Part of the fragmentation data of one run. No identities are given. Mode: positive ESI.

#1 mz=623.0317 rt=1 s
623.0313	100;
558.0149	26;
541.0058	10;
540.0039	80;
477.9852	33;
475.9886	18;
455.9813	15;
415.9663	10;
413.9711	11;
393.9632	18

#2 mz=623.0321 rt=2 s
623.0310	100;
558.0149	27;
540.0034	86;
477.9842	32;
475.9887	18;
455.9820	16;
415.9654	11;
413.9711	12;
393.9626	18;
331.9423	11

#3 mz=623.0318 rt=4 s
623.0313	100;
558.0146	28;
540.0033	88;
477.9843	35;
475.9890	20;
455.9830	16;
415.9652	12;
413.9703	13;
393.9628	18;
331.9427	10

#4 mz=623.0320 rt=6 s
623.0312	100;
558.0145	30;
540.0036	89;
477.9850	34;
475.9886	21;
455.9824	16;
415.9653	12;
413.9704	14;
393.9626	21;
331.9427	10

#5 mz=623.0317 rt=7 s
623.0318	100;
558.0145	27;
541.0076	10;
540.0040	87;
477.9850	34;
475.9893	19;
455.9826	15;
415.9656	11;
413.9695	12;
393.9628	19

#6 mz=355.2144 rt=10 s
355.2141	100;
339.1785	4;
335.1536	5;
311.8199	4;
258.8654	5;
195.0965	4;
119.0117	9

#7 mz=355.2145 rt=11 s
270.9282	9;
234.9450	13;
220.9635	20;
219.9687	19;
218.9655	100;
216.9337	14;
200.9519	49;
198.9189	10;
183.9398	10;
182.9398	32

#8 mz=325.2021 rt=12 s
220.9619	20;
219.9653	29;
218.9658	100;
202.9510	30;
200.9525	70;
190.9659	22;
182.9401	47;
172.9565	28;
154.9439	21;
138.9466	22

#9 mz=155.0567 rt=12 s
155.0568	51;
138.0468	1;
137.0443	12;
111.0589	7;
110.0533	64;
109.0457	100;
96.0313	1;
95.0280	21;
68.0128	3

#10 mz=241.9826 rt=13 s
230.0724	29;
198.9052	15;
198.0589	51;
186.0779	100;
184.0619	19;
162.9701	23;
150.0537	17;
137.0445	29;
118.0931	38;
100.0813	23

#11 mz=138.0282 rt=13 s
138.0284	100;
110.0298	14;
96.0124	7;
95.0359	5;
94.0327	50;
93.0237	15;
92.0168	38;
79.0063	5;
77.9991	10;
65.0016	4

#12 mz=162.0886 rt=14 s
162.0885	100;
160.0727	1;
146.0568	1;
130.0591	2;
116.0775	5;
103.0078	2;
102.0600	19;
84.9940	2;
70.9765	1;
60.9905	2

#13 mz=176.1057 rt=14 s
176.1051	58;
174.0895	100;
142.0594	8;
128.0796	19;
127.0339	8;
114.0611	31;
98.0653	18;
84.9948	25;
83.0403	10;
75.0082	6

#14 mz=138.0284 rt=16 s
138.0283	100;
110.0300	13;
96.0123	8;
95.0368	5;
94.0330	51;
93.0237	17;
92.0168	40;
79.0065	8;
77.9987	14;
65.0016	5

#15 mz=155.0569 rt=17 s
155.0570	47;
137.0446	10;
111.0597	7;
110.0533	61;
109.0459	100;
96.0281	1;
96.0127	1;
95.0288	20;
84.0476	1;
68.0128	6

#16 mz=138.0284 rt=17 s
138.0284	100;
136.0118	4;
110.0306	12;
96.0133	5;
95.0371	4;
94.0329	56;
93.0246	14;
92.0169	50;
77.9995	14;
65.0022	5

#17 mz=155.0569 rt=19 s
155.0568	43;
137.0450	11;
111.0588	4;
110.0533	55;
109.0458	100;
95.0286	22;
74.8961	1;
68.0125	3

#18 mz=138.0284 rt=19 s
138.0287	100;
136.0113	5;
110.0306	16;
96.0126	11;
95.0359	5;
94.0327	58;
93.0233	17;
92.0172	41;
79.0086	7;
77.9988	11

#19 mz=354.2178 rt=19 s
161.0721	44;
156.0779	59;
145.0752	38;
139.0491	39;
135.0527	43;
128.0793	47;
126.0648	31;
113.0552	35;
98.0277	100;
95.0171	47

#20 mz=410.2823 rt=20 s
410.2827	19;
408.2330	23;
337.2469	17;
336.2423	100;
161.0709	17;
151.0500	17;
145.0748	15;
135.0542	16;
123.0522	17;
105.0389	17

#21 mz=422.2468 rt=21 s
422.2463	100;
420.2648	37;
420.2308	69;
378.2204	41;
374.2253	59;
356.2108	46;
189.0690	38;
177.0683	44;
161.0725	37;
105.0385	53

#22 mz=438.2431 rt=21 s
438.2447	100;
436.2624	88;
406.2507	59;
405.1803	61;
392.2368	60;
390.2204	82;
373.2137	86;
261.1221	90;
138.0651	66;
95.0182	63

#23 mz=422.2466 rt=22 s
422.2471	100;
420.2322	77;
391.1636	45;
374.2264	44;
356.2093	38;
177.0683	60;
163.0493	39;
161.0746	45;
145.0733	39;
105.0399	43

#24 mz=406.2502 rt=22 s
406.2523	100;
404.2332	62;
374.2277	33;
175.0896	33;
149.0345	42;
147.0558	36;
145.0743	46;
123.0533	37;
119.0576	32;
105.0388	31

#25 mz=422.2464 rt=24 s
422.2455	100;
420.2299	37;
391.1627	29;
376.2381	37;
374.2237	26;
177.0654	27;
165.0669	29;
161.0701	35;
157.0775	27;
133.0737	29

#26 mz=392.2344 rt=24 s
392.2334	80;
390.2568	59;
375.1707	75;
358.2257	56;
175.0519	56;
161.0731	82;
159.0923	52;
124.0830	100;
107.0550	53;
105.0399	55

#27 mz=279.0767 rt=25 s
279.0773	12;
213.0939	21;
204.0237	48;
186.0115	37;
155.9869	43;
125.0609	6;
124.0587	100;
122.0429	9;
108.0140	58;
92.0168	32

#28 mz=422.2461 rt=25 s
422.2461	100;
420.2386	37;
405.1846	34;
403.1625	37;
389.1838	38;
143.0587	30;
135.0538	31;
133.0737	31;
131.0570	31;
121.0736	33

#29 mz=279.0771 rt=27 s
279.0774	11;
213.0946	15;
204.0241	42;
186.0113	32;
155.9868	41;
125.0598	6;
124.0588	100;
122.0430	7;
108.0142	54;
92.0171	32

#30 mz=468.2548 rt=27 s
423.2482	26;
422.2468	100;
407.2203	10;
391.2239	20;
390.2205	89;
362.2231	36;
348.2059	16;
206.0953	14;
161.0716	11;
145.0737	11

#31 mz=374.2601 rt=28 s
374.2598	100;
177.0671	9;
157.0790	10;
147.0544	11;
145.0758	12;
133.0741	14;
133.0383	8;
121.0365	7;
107.0557	7;
105.0400	7

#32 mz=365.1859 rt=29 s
175.0890	75;
159.0552	69;
157.0763	69;
149.0713	98;
147.0551	73;
145.0747	100;
143.0585	70;
135.0534	70;
131.0582	84;
119.0575	95

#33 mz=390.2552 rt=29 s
390.2553	100;
388.2435	11;
333.1224	22;
177.0664	12;
173.0729	12;
161.0729	14;
147.0538	11;
121.0730	14;
119.0572	12;
105.0392	13

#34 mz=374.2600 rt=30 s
374.2596	100;
359.1740	9;
356.2478	8;
311.1894	7;
189.0709	7;
145.0747	6;
135.0547	7;
133.0733	6;
119.0569	7;
107.0541	7

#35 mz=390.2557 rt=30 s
390.2561	100;
388.2414	41;
371.1728	24;
333.1191	53;
291.1075	38;
161.0723	37;
147.0560	23;
143.0602	31;
135.0538	34;
109.0345	24

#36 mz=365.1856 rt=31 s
177.0686	50;
161.0718	72;
151.0497	64;
149.0716	81;
147.0543	62;
135.0545	100;
123.0516	50;
121.0362	62;
119.0569	61;
109.0338	50

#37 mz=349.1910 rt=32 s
157.0774	73;
149.0702	70;
147.0549	100;
145.0752	67;
135.0543	90;
133.0738	69;
131.0590	68;
109.0347	71;
107.0551	70;
105.0383	81

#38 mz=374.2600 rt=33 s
374.2609	100;
359.1755	29;
181.0792	22;
175.0892	23;
169.0751	25;
147.0919	23;
145.0755	22;
135.0536	22;
131.0591	25;
105.0390	22

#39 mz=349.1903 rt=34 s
161.0710	86;
157.0772	69;
149.0707	69;
147.0558	71;
145.0746	100;
133.0741	75;
131.0589	94;
119.0563	80;
109.0346	66;
105.0393	96

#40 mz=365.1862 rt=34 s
177.0683	82;
173.0739	65;
161.0722	100;
157.0779	81;
145.0752	67;
143.0584	65;
135.0531	68;
119.0569	72;
107.0543	71;
105.0390	71

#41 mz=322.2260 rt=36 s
322.2256	39;
304.2141	17;
175.0890	24;
173.1101	29;
147.0907	23;
133.0742	57;
126.0630	18;
107.0546	31;
105.0395	18;
98.0283	100

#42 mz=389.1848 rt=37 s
389.1855	100;
387.1700	32;
373.1547	10;
371.1743	13;
331.1406	10;
161.0711	10;
149.0688	9;
149.0332	8;
133.0740	8;
119.0568	9

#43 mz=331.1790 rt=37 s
169.0769	60;
165.0671	61;
161.0720	76;
157.0753	71;
149.0709	64;
147.0554	66;
145.0758	90;
133.0747	62;
119.0570	100;
105.0392	78

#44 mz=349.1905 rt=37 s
161.0714	91;
157.0771	66;
149.0711	69;
145.0747	78;
143.0594	68;
135.0535	93;
123.0516	61;
119.0566	100;
105.0391	65;
93.0372	65

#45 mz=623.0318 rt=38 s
623.0321	100;
558.0150	27;
541.0078	9;
540.0035	76;
477.9851	31;
475.9882	17;
455.9817	14;
415.9652	12;
413.9693	11;
393.9621	15

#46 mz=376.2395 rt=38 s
376.2389	100;
317.1243	24;
209.1127	25;
163.0514	22;
157.0778	33;
145.0753	25;
143.0601	21;
133.0743	20;
119.0561	25;
107.0540	25

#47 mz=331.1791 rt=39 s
169.0778	64;
165.0693	56;
157.0780	79;
149.0711	75;
145.0756	83;
135.0526	67;
133.0743	57;
131.0577	69;
119.0567	100;
105.0389	70

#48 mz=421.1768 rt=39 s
421.1802	26;
419.1899	13;
419.1666	10;
390.1888	22;
389.1858	100;
387.1710	15;
376.2366	21;
374.2250	21;
331.1410	14;
307.1003	14

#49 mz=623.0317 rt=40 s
623.0314	100;
558.0150	25;
541.0053	8;
540.0037	78;
477.9855	29;
475.9898	14;
455.9826	14;
415.9657	11;
413.9704	10;
393.9632	16

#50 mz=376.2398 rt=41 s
376.2401	100;
317.1239	28;
209.1134	19;
163.0514	19;
157.0758	22;
145.0759	21;
133.0739	24;
131.0580	19;
119.0571	25;
105.0398	18

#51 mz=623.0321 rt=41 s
623.0321	100;
558.0147	26;
541.0063	11;
540.0037	83;
477.9853	35;
475.9902	17;
455.9827	16;
415.9661	11;
413.9697	11;
393.9627	17

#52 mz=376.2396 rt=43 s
376.2384	100;
317.1250	42;
183.0955	28;
159.0557	31;
145.0761	26;
133.0742	37;
131.0579	27;
123.0519	30;
119.0564	28;
93.0380	27

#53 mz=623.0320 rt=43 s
623.0316	100;
558.0153	27;
541.0067	9;
540.0038	81;
477.9842	29;
475.9885	19;
455.9818	15;
415.9658	9;
413.9692	11;
393.9622	15

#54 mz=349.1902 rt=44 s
161.0728	92;
159.0919	62;
157.0773	65;
145.0763	79;
135.0534	94;
133.0739	67;
131.0584	78;
119.0569	72;
107.0551	61;
105.0387	100

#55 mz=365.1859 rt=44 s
363.1662	66;
163.0514	62;
161.0733	67;
145.0754	71;
135.0536	100;
131.0581	74;
123.0518	65;
109.0349	63;
107.0552	75;
105.0389	65

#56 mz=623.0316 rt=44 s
623.0314	100;
558.0157	26;
540.0043	80;
477.9851	33;
475.9894	19;
455.9830	16;
415.9670	11;
413.9699	13;
393.9627	21;
331.9434	10

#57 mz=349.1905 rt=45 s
161.0723	78;
159.0928	88;
157.0759	68;
149.0710	69;
147.0545	75;
145.0748	88;
135.0534	100;
133.0744	65;
119.0566	89;
107.0552	63

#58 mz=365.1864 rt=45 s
177.0696	65;
161.0718	77;
149.0708	73;
145.0765	75;
135.0537	100;
133.0735	71;
131.0575	70;
123.0518	66;
119.0573	97;
105.0385	84

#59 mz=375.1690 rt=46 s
375.1685	100;
373.1871	22;
373.1532	18;
359.1747	7;
318.1281	13;
317.1243	84;
147.0539	5;
145.0740	5;
105.0391	6;
95.0531	5

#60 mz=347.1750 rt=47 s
177.0686	65;
169.0778	67;
163.0512	61;
161.0726	71;
149.0710	81;
145.0742	83;
135.0527	100;
133.0737	67;
119.0561	84;
105.0396	67

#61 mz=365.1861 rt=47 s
161.0726	89;
157.0764	56;
149.0704	91;
147.0550	66;
145.0752	79;
135.0535	100;
131.0578	71;
119.0563	78;
107.0555	62;
105.0388	76

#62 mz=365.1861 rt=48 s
177.0684	54;
161.0717	68;
157.0767	68;
151.0496	53;
147.0552	64;
143.0600	56;
135.0540	100;
131.0584	59;
119.0562	74;
105.0388	84

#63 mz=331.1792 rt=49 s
161.0720	74;
157.0758	72;
149.0713	81;
145.0742	95;
143.0588	68;
135.0541	100;
131.0580	67;
119.0564	95;
107.0553	84;
105.0382	77

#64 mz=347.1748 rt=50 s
163.0505	94;
157.0761	74;
147.0548	67;
145.0756	100;
135.0531	71;
133.0745	73;
131.0583	71;
119.0567	76;
107.0544	60;
105.0391	66

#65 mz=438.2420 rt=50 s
392.2338	6;
361.2101	6;
360.2084	19;
358.2281	20;
346.2280	10;
277.1487	18;
276.1453	100;
207.1060	20;
206.0969	7;
192.0798	7

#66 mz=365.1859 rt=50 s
177.0691	76;
161.0726	100;
159.0919	80;
149.0714	73;
147.0546	71;
145.0756	86;
143.0594	69;
135.0531	90;
133.0739	74;
119.0567	89

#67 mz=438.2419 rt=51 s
405.1778	12;
374.2227	14;
360.2063	29;
358.2270	23;
346.2256	19;
277.1492	17;
276.1455	100;
207.1043	18;
206.0978	21;
100.0449	12

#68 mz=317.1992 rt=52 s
161.0722	88;
159.0927	91;
157.0775	96;
149.0703	82;
145.0754	92;
133.0746	78;
121.0730	66;
119.0562	100;
107.0546	71;
105.0390	82

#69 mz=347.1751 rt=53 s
165.0677	71;
161.0719	84;
149.0714	70;
147.0551	100;
145.0753	65;
135.0542	96;
131.0577	69;
119.0564	99;
105.0399	60;
93.0379	61

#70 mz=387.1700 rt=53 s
387.1697	100;
385.1544	19;
357.1566	28;
353.1624	22;
343.1390	22;
341.1613	25;
341.1263	20;
329.1228	18;
299.1493	21;
257.0613	21

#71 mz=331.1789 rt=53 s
161.0729	94;
159.0921	65;
157.0756	66;
145.0756	100;
135.0536	90;
133.0736	67;
131.0583	88;
121.0729	61;
119.0570	98;
105.0390	68

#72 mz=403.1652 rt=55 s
403.1653	100;
401.1833	26;
371.1388	30;
369.1603	32;
357.1540	27;
357.1215	38;
345.1550	23;
329.1243	26;
315.1472	23;
301.1616	26

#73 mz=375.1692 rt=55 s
375.1692	100;
373.1883	13;
373.1552	3;
359.1723	4;
317.1265	6;
159.0922	3;
143.0604	3;
133.0745	3;
119.0567	3;
105.0393	4

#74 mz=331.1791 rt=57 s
173.0736	62;
161.0725	80;
157.0770	67;
149.0713	71;
147.0544	76;
145.0757	72;
143.0588	63;
135.0533	100;
133.0747	68;
119.0563	85

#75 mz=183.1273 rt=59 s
176.9593	10;
153.0457	8;
142.0492	6;
131.9443	4;
128.9095	5;
113.9325	8;
105.0381	5;
97.9375	20;
73.0485	4;
72.0448	100

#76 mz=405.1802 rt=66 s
405.1791	61;
403.2040	18;
403.1639	25;
389.1848	15;
387.1672	19;
373.1536	13;
371.1720	21;
359.2310	41;
358.2265	100;
347.1728	17

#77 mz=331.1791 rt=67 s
173.0731	62;
159.0926	61;
157.0763	100;
149.0713	67;
145.0759	79;
131.0582	72;
121.0367	66;
119.0573	90;
107.0558	72;
105.0387	100

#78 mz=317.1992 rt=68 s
171.0933	58;
159.0931	86;
157.0769	74;
145.0746	93;
143.0585	61;
133.0742	100;
131.0575	58;
119.0559	95;
107.0550	73;
105.0387	94

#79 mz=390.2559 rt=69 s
390.2557	73;
388.1725	65;
387.1685	47;
371.1741	100;
357.1555	60;
343.1384	88;
317.1252	49;
299.1488	53;
119.0562	61;
105.0399	55

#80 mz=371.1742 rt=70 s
371.1731	100;
369.1603	47;
327.1494	13;
197.1113	13;
191.0841	13;
147.0523	14;
143.0584	15;
135.0528	14;
133.0740	22;
107.0557	14

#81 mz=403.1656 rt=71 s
403.1644	29;
387.1693	11;
373.1541	11;
371.1711	14;
370.1607	11;
369.1582	100;
359.1367	10;
358.2271	17;
357.1526	10;
329.1256	13

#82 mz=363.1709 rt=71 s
177.0688	100;
165.0660	76;
161.0721	99;
147.0542	84;
143.0597	75;
135.0535	90;
131.0575	80;
119.0566	88;
107.0556	76;
105.0392	80

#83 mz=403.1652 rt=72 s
403.1654	16;
373.1529	6;
371.1705	7;
371.1388	7;
370.1622	21;
369.1583	100;
358.2284	4;
329.1230	8;
303.1090	5;
257.0598	9

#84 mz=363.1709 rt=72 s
177.0692	74;
175.0527	57;
173.0727	62;
163.0510	81;
161.0718	75;
157.0767	71;
145.0750	76;
135.0530	100;
119.0568	79;
105.0386	59

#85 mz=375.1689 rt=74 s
375.1674	31;
373.1882	15;
373.1569	9;
343.1420	26;
329.1604	7;
275.1087	5;
247.1143	7;
204.0511	8;
203.0478	100;
148.0236	4

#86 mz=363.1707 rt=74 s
177.0688	100;
161.0719	92;
157.0769	63;
149.0709	59;
147.0552	66;
137.0692	55;
135.0532	87;
131.0587	61;
119.0573	74;
105.0390	66

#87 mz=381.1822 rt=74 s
163.0516	65;
161.0719	61;
159.0564	45;
157.0752	51;
147.0548	53;
137.0333	59;
135.0536	100;
131.0586	50;
119.0574	55;
105.0394	46

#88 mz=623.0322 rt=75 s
623.0316	100;
558.0147	30;
540.0033	91;
477.9849	34;
475.9890	21;
455.9823	17;
415.9660	11;
413.9700	13;
393.9625	21;
331.9428	11

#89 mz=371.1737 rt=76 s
371.1721	100;
369.1580	9;
341.1624	7;
327.1523	6;
313.1292	7;
203.0480	7;
147.0544	9;
119.0554	11;
107.0556	10;
105.0390	9

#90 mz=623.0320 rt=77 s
623.0316	100;
558.0148	25;
541.0060	9;
540.0032	80;
477.9847	29;
475.9884	17;
455.9819	15;
415.9659	12;
413.9691	12;
393.9626	16

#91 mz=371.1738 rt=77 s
371.1732	100;
369.1590	14;
147.0558	6;
145.0755	8;
135.0535	6;
133.0736	8;
123.0507	8;
119.0549	7;
111.0506	6;
95.0190	6

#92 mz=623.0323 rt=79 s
623.0315	100;
558.0146	27;
541.0070	9;
540.0037	88;
477.9843	33;
475.9885	17;
455.9821	15;
415.9662	11;
413.9673	11;
393.9622	16

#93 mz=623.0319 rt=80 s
623.0325	100;
558.0146	30;
540.0033	92;
477.9849	35;
475.9891	20;
455.9832	18;
415.9649	13;
413.9704	13;
393.9630	21;
331.9425	10

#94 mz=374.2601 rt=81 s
374.2607	100;
372.1786	41;
357.1580	39;
329.1595	35;
315.1458	54;
233.1336	33;
173.0712	34;
163.0497	31;
159.0549	32;
107.0553	36

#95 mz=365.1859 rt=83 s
171.0938	67;
161.0720	100;
147.0557	72;
145.0747	100;
135.0535	79;
131.0581	75;
123.0523	80;
121.0724	76;
105.0375	70;
93.0380	78

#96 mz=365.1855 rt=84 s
163.0525	67;
161.0714	71;
159.0569	75;
157.0749	69;
145.0760	72;
135.0533	100;
131.0573	67;
121.0361	82;
119.0571	78;
107.0548	72

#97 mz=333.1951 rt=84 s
175.0892	73;
161.0728	90;
157.0765	74;
149.0710	85;
145.0763	90;
135.0530	82;
133.0739	72;
131.0578	82;
119.0566	70;
105.0391	100

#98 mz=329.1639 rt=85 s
183.0951	45;
175.0526	61;
173.0736	47;
149.0720	48;
147.0547	100;
145.0745	50;
119.0566	49;
105.0399	46;
97.0336	45;
93.0369	45

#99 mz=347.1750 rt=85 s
189.0699	64;
175.0523	100;
159.0935	62;
149.0711	74;
147.0545	87;
145.0754	64;
137.0330	73;
135.0544	97;
131.0583	72;
119.0571	91

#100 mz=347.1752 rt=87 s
177.0689	74;
165.0677	75;
161.0717	82;
157.0762	84;
147.0549	77;
145.0756	81;
143.0591	70;
135.0533	87;
119.0566	100;
105.0389	85

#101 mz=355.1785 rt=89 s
355.1760	100;
171.0950	16;
157.0744	27;
153.0669	23;
147.0919	18;
147.0554	19;
145.0760	21;
121.0724	16;
119.0563	21;
109.0350	22

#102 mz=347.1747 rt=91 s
161.0730	64;
157.0758	71;
149.0701	63;
147.0553	66;
145.0755	85;
135.0533	90;
133.0738	85;
131.0582	73;
119.0568	100;
105.0392	93

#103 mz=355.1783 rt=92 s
355.1785	100;
175.0540	6;
161.0731	5;
145.0721	6;
143.0608	7;
135.0534	5;
133.0734	9;
119.0570	8;
107.0539	5;
105.0376	7

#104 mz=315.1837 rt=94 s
171.0948	55;
161.0724	100;
159.0923	52;
157.0779	78;
145.0755	90;
133.0741	77;
119.0570	85;
107.0548	69;
105.0401	90;
93.0377	58

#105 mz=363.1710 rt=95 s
361.1879	100;
177.0684	99;
163.0520	84;
161.0724	81;
157.0766	76;
147.0549	83;
145.0756	70;
135.0537	80;
119.0568	84;
105.0396	72

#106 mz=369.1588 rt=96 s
369.1583	100;
367.1401	6;
165.0667	4;
153.0665	5;
147.0554	5;
119.0563	6;
107.0548	6;
105.0393	5;
93.0365	4;
91.0220	6

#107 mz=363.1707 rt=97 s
361.1873	54;
177.0682	100;
165.0680	55;
163.0518	70;
161.0714	50;
151.0504	50;
149.0708	63;
135.0532	82;
131.0573	53;
119.0574	60

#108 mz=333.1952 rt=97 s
161.0716	100;
159.0925	63;
149.0705	79;
147.0913	81;
145.0746	98;
133.0739	84;
131.0571	75;
119.0572	86;
107.0554	84;
105.0383	75

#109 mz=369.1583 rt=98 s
369.1577	100;
173.1083	3;
161.0716	4;
155.0609	4;
145.0753	4;
133.0738	5;
119.0565	5;
109.0344	4;
95.0167	4;
91.0208	5

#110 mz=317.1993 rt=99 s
173.1098	60;
161.0720	70;
159.0909	69;
157.0767	70;
145.0749	85;
133.0744	90;
131.0584	69;
119.0564	100;
107.0552	79;
105.0388	98

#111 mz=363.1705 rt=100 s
177.0682	75;
163.0520	71;
161.0723	98;
145.0758	96;
143.0589	71;
135.0550	100;
131.0583	81;
123.0527	72;
119.0569	83;
105.0393	74

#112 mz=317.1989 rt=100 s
171.0948	65;
161.0720	90;
159.0934	65;
157.0770	86;
149.0715	64;
145.0753	75;
133.0734	100;
131.0588	70;
119.0573	99;
105.0394	74

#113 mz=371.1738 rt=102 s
371.1736	73;
369.1574	100;
355.1774	4;
173.1071	4;
161.0708	7;
159.0929	4;
157.0775	6;
145.0769	5;
133.0753	6;
119.0550	5

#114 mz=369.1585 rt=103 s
369.1585	100;
173.0750	2;
147.0551	3;
143.0585	2;
133.0737	2;
131.0590	2;
119.0571	4;
109.0352	2;
107.0544	3;
105.0395	3

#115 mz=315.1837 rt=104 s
161.0728	91;
159.0934	51;
157.0771	59;
145.0751	61;
143.0594	76;
133.0741	100;
131.0581	58;
119.0564	70;
105.0390	75;
93.0376	54

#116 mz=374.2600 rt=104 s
374.2616	100;
372.1765	22;
315.1445	12;
301.1248	18;
173.0731	12;
161.0719	13;
145.0750	18;
133.0723	14;
119.0577	13;
105.0382	18

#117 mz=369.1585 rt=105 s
369.1581	100;
175.0901	2;
171.0946	2;
161.0728	2;
157.0770	2;
131.0590	2;
119.0579	2;
107.0545	2;
105.0393	2;
95.0541	2

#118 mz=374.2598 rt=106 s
374.2587	100;
372.1769	30;
317.1247	33;
301.1277	36;
161.0699	27;
159.0929	26;
145.0762	28;
133.0739	26;
119.0567	29;
105.0393	28

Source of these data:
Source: Lobophytum sp.
Instrument: maXis
Material: soft coral extract
Title: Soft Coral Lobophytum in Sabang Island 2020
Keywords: Soft Coral, Diterpene, Cembranoids
